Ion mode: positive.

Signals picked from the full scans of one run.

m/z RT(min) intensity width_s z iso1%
310.607 6.44 2.8e3 3 - -
571.183 6.44 2.6e3 3 - -
498.231 6.45 2.1e4 3 - -
251.642 6.45 2.0e4 3 2 37
308.294 6.45 1.7e4 3 1 19
457.203 6.45 1.6e4 2 - -
959.607 6.45 1.1e4 2 1 46
518.756 6.45 1.0e4 2 - -
491.293 6.45 8.5e3 2 2 51
481.930 6.45 5.8e3 2 - -
502.517 6.45 5.4e3 2 - -
981.579 6.45 5.3e3 2 1 58
757.905 6.45 5.3e3 2 2 75
252.643 6.45 4.4e3 3 - -
527.242 6.45 4.0e3 2 2 54
516.240 6.45 3.3e3 3 - -
565.274 6.45 3.0e3 3 - -
525.738 6.45 2.6e3 2 - -
419.253 6.45 5.5e3 4 - -
778.927 6.45 3.8e3 2 2 82
269.616 6.45 2.8e3 4 - -
265.253 6.45 2.8e3 4 - -
261.626 6.45 2.6e3 3 - -
629.315 6.46 2.1e4 5 1 23
422.301 6.46 9.5e3 2 - -
512.317 6.46 8.0e3 3 2 67
539.277 6.46 7.3e3 2 2 58
397.271 6.46 3.2e3 3 - -
531.292 6.46 3.1e3 3 2 65
331.123 6.46 2.9e3 3 - -
368.351 6.46 2.8e3 4 - -
528.363 6.46 1.6e4 4 1 20
544.758 6.46 9.7e3 3 - -
435.215 6.46 6.9e3 3 - -
644.262 6.46 4.7e3 4 - -
489.768 6.46 3.3e3 2 - -
508.754 6.46 3.2e3 2 - -
758.926 6.46 2.6e3 2 - -
497.248 6.47 1.6e4 3 2 41
239.636 6.47 1.4e4 3 2 26
623.298 6.47 8.9e3 5 1 26
470.288 6.47 7.6e3 2 2 61
939.566 6.47 5.0e3 3 1 57
331.621 6.47 3.1e3 6 - -
271.650 6.47 2.8e3 4 - -
977.532 6.47 2.7e3 3 - -
524.007 6.47 2.2e4 2 - -
997.583 6.47 2.2e4 2 1 46
284.330 6.47 2.1e4 3 - -
322.631 6.47 1.4e4 5 2 35
289.658 6.47 1.1e4 5 - -
184.072 6.47 8.4e3 3 - -
177.957 6.47 6.5e3 5 - -
314.642 6.47 5.5e3 6 2 43
715.895 6.47 4.3e3 3 2 79
475.413 6.47 4.1e3 4 - -
290.639 6.47 3.8e3 4 - -
509.282 6.47 3.7e3 3 - -
533.842 6.47 3.4e3 3 - -
529.364 6.47 3.0e3 3 - -
468.755 6.47 2.9e3 3 - -
272.666 6.48 2.2e4 4 2 40
491.311 6.48 1.4e4 3 2 66
875.584 6.48 1.1e4 2 1 42
251.149 6.48 7.5e3 4 - -
736.915 6.48 7.5e3 2 2 82
510.287 6.48 7.2e3 3 2 64
917.592 6.48 6.9e3 3 1 46
477.779 6.48 5.1e3 3 - -
282.652 6.48 4.6e3 4 - -
770.963 6.48 3.8e3 3 2 82
645.278 6.48 3.2e3 4 - -
501.300 6.48 2.8e3 3 - -
506.783 6.48 2.7e3 3 - -
420.285 6.48 2.1e4 3 1 21
417.236 6.48 2.0e4 3 1 17
439.939 6.48 1.4e4 2 - -
506.275 6.48 1.3e4 4 1 41
364.259 6.48 1.2e4 4 1 21
717.943 6.48 1.1e4 3 2 71
476.747 6.48 9.5e3 3 - -
230.638 6.48 7.6e3 4 2 36
518.774 6.48 7.1e3 3 1 16
508.285 6.48 7.1e3 3 2 40
590.330 6.48 5.9e3 4 1 34
460.500 6.48 5.8e3 2 - -
870.492 6.48 5.4e3 3 1 37
449.783 6.48 5.1e3 3 - -
395.257 6.48 5.0e3 4 - -
897.558 6.48 5.0e3 3 1 56
552.316 6.48 3.9e3 3 2 61
728.929 6.48 3.7e3 2 2 89
415.189 6.48 3.3e3 2 - -
482.585 6.48 3.2e3 2 - -
240.622 6.48 3.2e3 3 - -
931.505 6.48 3.1e3 2 1 56
268.127 6.48 2.9e3 3 - -
525.751 6.48 2.9e3 3 - -
345.166 6.48 2.8e3 4 - -
474.230 6.49 1.7e4 4 - -
